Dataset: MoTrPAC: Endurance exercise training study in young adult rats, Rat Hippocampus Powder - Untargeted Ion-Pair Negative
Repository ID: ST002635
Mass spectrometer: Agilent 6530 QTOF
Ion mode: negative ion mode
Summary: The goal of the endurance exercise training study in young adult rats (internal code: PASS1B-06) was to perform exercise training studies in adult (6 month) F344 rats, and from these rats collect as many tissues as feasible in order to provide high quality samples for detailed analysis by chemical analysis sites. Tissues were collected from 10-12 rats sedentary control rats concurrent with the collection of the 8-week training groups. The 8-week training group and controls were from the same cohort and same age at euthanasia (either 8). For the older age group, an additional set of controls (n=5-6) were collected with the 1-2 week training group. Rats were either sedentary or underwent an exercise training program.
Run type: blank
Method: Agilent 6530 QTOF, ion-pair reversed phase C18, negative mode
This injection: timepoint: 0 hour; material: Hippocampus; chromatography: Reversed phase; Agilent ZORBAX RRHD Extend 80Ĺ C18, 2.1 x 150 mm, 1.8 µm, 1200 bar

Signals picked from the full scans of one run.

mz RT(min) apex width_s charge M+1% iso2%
352.248 11.03 7.5e2 8 - - -
225.926 11.12 7.4e2 9 - - -
141.016 11.15 1.2e3 5 - - -
305.022 11.17 8.2e2 6 - - -
84.991 11.20 1.8e3 10 - - -
162.982 11.20 8.6e2 7 - - -
379.298 11.22 1.4e3 5 - - -
63.993 11.22 9.5e2 7 - - -
130.992 11.23 1.6e3 12 - - -
99.926 11.23 8.9e2 7 - - -
175.980 11.27 1.1e3 8 - - -
377.190 11.30 2.0e3 12 - - -
209.004 11.30 9.2e2 7 - - -
186.983 11.30 8.6e2 6 - - -
133.923 11.30 8.2e2 10 - - -
401.339 11.32 9.1e2 11 - - -
225.926 11.35 8.4e2 13 - - -
1151.908 11.35 7.4e2 8 - - -
1038.020 11.37 1.2e3 13 - - -
1075.699 11.37 1.1e3 7 - - -
1122.993 11.37 1.1e3 7 - - -
990.724 11.37 1.1e3 5 - - -
1160.675 11.37 8.9e2 10 - - -
1168.701 11.37 7.1e2 8 - - -
953.039 11.38 1.7e3 6 - - -
868.062 11.38 1.0e3 10 - - -
161.914 11.40 1.8e3 35 - - -
862.086 11.47 7.0e2 7 - - -
339.302 11.48 1.7e3 9 1 28 -
712.123 11.52 1.4e3 6 - - -
967.055 11.52 1.1e3 10 1 30 -
119.035 11.53 9.9e2 12 - - -
369.240 11.55 1.2e3 7 1 41 -
797.103 11.55 1.1e3 9 - - -
163.000 11.55 9.8e2 7 - - -
1052.033 11.57 1.1e3 7 - - -
882.078 11.57 1.1e3 12 - - -
244.987 11.58 7.1e2 4 - - -
131.945 11.60 1.9e3 32 - - -
491.203 11.63 9.5e2 10 - - -
